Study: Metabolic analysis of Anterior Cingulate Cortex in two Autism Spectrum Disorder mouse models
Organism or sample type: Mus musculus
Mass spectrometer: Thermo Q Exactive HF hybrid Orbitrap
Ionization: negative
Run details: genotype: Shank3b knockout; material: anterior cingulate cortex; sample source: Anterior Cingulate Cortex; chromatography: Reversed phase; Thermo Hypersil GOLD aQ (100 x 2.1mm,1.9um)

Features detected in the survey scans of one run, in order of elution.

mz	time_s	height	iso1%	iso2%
441.9610	67	3.9e5	-	-
521.9844	67	3.4e5	-	-
304.0616	67	3.2e5	-	-
578.9025	67	3.2e5	-	-
247.0576	67	3.0e5	-	-
336.0170	67	2.5e5	-	-
229.0470	67	2.3e5	-	-
338.0672	67	2.1e5	-	-
236.0239	67	1.9e5	-	-
248.9560	67	1.7e5	-	-
405.0095	68	6.4e5	-	-
210.9922	68	4.0e5	-	-
272.0009	68	3.7e5	-	-
192.0186	68	3.6e5	-	-
328.9182	68	3.0e5	-	-
385.0775	68	3.0e5	-	-
498.9354	68	2.8e5	-	-
390.0369	68	2.6e5	-	-
330.0448	68	2.5e5	-	-
199.0019	68	2.3e5	-	-
311.0022	68	2.2e5	-	-
112.0408	69	1.1e6	-	-
175.0383	69	1.1e6	-	-
213.9090	69	1.0e6	-	-
524.8907	69	9.6e5	-	-
344.0396	69	9.5e5	-	-
241.0601	69	6.6e5	-	-
207.0151	69	3.3e5	-	-
429.0236	69	3.2e5	-	-
116.0074	69	2.4e5	-	-
297.0714	69	2.4e5	-	-
174.8490	69	2.0e5	-	-
248.9694	70	1.0e6	-	-
469.8017	70	1.0e6	-	-
289.1161	70	1.0e6	-	-
348.9718	70	9.0e5	-	-
288.9502	70	8.1e5	-	-
140.9771	70	6.9e5	-	-
285.9280	70	6.5e5	-	-
171.0070	70	5.9e5	-	-
364.9455	70	4.9e5	-	-
256.0446	70	4.8e5	-	-
196.0230	70	4.4e5	-	-
241.0124	70	4.0e5	-	-
262.9852	70	3.9e5	-	-
617.1094	70	3.9e5	-	-
267.9638	71	1.2e6	-	-
395.9047	71	1.2e6	-	-
275.9451	71	1.1e6	-	-
273.0389	71	1.1e6	-	-
331.0561	71	9.9e5	-	-
613.1418	71	9.7e5	-	-
317.0405	71	9.4e5	-	-
228.0497	71	9.4e5	-	-
447.0639	71	9.3e5	-	-
277.0335	71	8.1e5	-	-
405.0505	71	7.6e5	-	-
289.9462	71	6.8e5	-	-
209.0309	71	6.5e5	-	-
363.9828	71	6.1e5	-	-
214.0341	71	5.8e5	-	-
559.8799	71	4.2e5	-	-
160.0621	71	4.1e5	-	-
173.3478	71	3.9e5	-	-
222.0156	71	3.9e5	-	-
439.9226	71	3.7e5	-	-
247.9721	71	2.6e5	-	-
611.1466	72	1.0e6	-	-
165.0410	72	9.7e5	-	-
504.9155	72	9.4e5	-	-
219.9791	72	7.8e5	-	-
395.8744	72	7.6e5	-	-
337.0124	72	7.5e5	-	-
156.9258	72	7.4e5	-	-
463.0379	72	7.0e5	-	-
195.0516	72	5.6e5	-	-
290.8619	72	3.5e5	-	-
466.9596	72	3.4e5	-	-
117.0198	72	3.1e5	-	-
261.9383	72	3.0e5	-	-
154.0126	72	2.8e5	-	-
347.0027	72	2.6e5	-	-
295.0021	72	1.2e6	-	-
307.0745	72	1.1e6	-	-
241.9611	72	9.1e5	-	-
105.0197	72	8.3e5	-	-
569.9092	72	8.2e5	-	-
305.0697	72	8.2e5	-	-
125.0073	72	7.5e5	-	-
418.0019	72	7.4e5	-	-
428.9765	72	7.4e5	-	-
116.9730	72	7.2e5	-	-
553.9349	72	7.1e5	-	-
480.8715	72	7.1e5	-	-
422.9130	72	6.5e5	-	-
302.9835	72	6.4e5	-	-
225.9872	72	5.7e5	-	-
404.9322	72	4.2e5	-	-
146.0588	72	3.8e5	-	-
132.9469	72	3.6e5	-	-
106.9813	72	3.4e5	-	-
101.0248	72	3.4e5	-	-
127.0154	72	2.8e5	-	-
118.9700	72	2.6e5	-	-
603.0041	72	2.4e5	-	-
113.0361	72	2.2e5	-	-
265.0212	73	1.1e6	-	-
245.0439	73	1.1e6	-	-
199.9376	73	9.9e5	-	-
131.0467	73	9.6e5	-	-
205.0182	73	8.1e5	-	-
314.0981	73	6.3e5	-	-
449.9503	73	6.3e5	-	-
220.9924	73	6.0e5	-	-
346.9732	73	5.5e5	-	-
214.0496	73	5.3e5	-	-
322.0224	73	4.1e5	-	-
337.9964	73	4.1e5	-	-
125.0052	73	4.1e5	-	-
300.0823	73	3.2e5	-	-
280.9955	74	8.8e5	-	-
115.0216	74	7.3e5	-	-
272.0869	74	6.8e5	-	-
325.1265	74	6.8e5	-	-
124.9919	74	6.4e5	-	-
265.0484	74	6.2e5	-	-
251.0329	74	5.0e5	-	-
455.0307	74	4.9e5	-	-
427.9929	74	4.4e5	-	-
125.0361	74	4.3e5	-	-
352.0537	74	4.2e5	-	-
281.0226	74	4.0e5	-	-
270.1079	74	3.6e5	-	-
288.0614	74	3.0e5	-	-
282.1200	74	2.8e5	-	-
644.0323	74	2.6e5	-	-
400.9550	74	2.1e5	-	-
191.9954	74	2.0e5	-	-
162.9576	75	1.2e6	-	-
271.1039	75	1.1e6	-	-
224.9581	75	7.3e5	-	-
232.0235	75	7.0e5	-	-
148.9806	75	5.7e5	-	-
286.1030	75	5.1e5	-	-
253.9934	75	4.0e5	-	-
213.0500	75	3.7e5	-	-
164.9555	75	3.4e5	-	-
309.0692	75	3.3e5	-	-
329.1109	75	3.2e5	-	-
200.0337	76	1.0e6	-	-
294.0298	76	9.7e5	-	-
246.0393	76	8.6e5	-	-
205.9637	76	8.0e5	-	-
230.0445	76	6.6e5	-	-
216.0287	76	6.4e5	-	-
186.0391	76	5.8e5	-	-
158.0077	76	4.6e5	-	-
172.9864	76	4.4e5	-	-
325.0431	76	4.4e5	-	-
298.9326	76	3.9e5	-	-
202.0129	76	3.8e5	-	-
303.9885	76	3.8e5	-	-
407.0463	76	3.7e5	-	-
505.0235	76	3.2e5	-	-
344.9172	76	3.2e5	-	-
167.0444	76	3.0e5	-	-
385.9919	76	3.0e5	-	-
229.0250	76	2.9e5	-	-
204.9657	76	2.5e5	-	-
200.0546	77	1.1e6	-	-
157.0123	77	1.0e6	-	-
269.0054	77	7.5e5	-	-
181.0725	77	7.5e5	-	-
448.9865	77	7.4e5	-	-
366.9825	77	7.3e5	-	-
464.9602	77	7.1e5	-	-
351.0088	77	6.8e5	-	-
253.0313	77	6.8e5	-	-
423.0203	77	5.3e5	-	-
186.0180	77	4.5e5	-	-
401.9659	77	4.4e5	-	-
151.0618	77	3.4e5	-	-
483.9693	77	3.2e5	-	-
271.9646	77	2.4e5	-	-
141.0104	77	2.0e5	-	-
438.0314	78	5.5e5	-	-
422.0574	78	4.0e5	-	-
340.0538	78	3.4e5	-	-
536.0084	78	3.3e5	-	-
127.9971	78	1.8e5	-	-
257.1127	78	1.7e5	-	-
310.1154	79	1.1e6	-	-
265.9958	79	1.1e6	-	-
250.0217	79	9.4e5	-	-
170.0441	79	8.2e5	-	-
257.0668	79	6.2e5	-	-
255.1082	79	5.9e5	-	-
225.1001	79	5.6e5	-	-
435.0211	79	5.5e5	-	-
545.0983	79	5.0e5	-	-
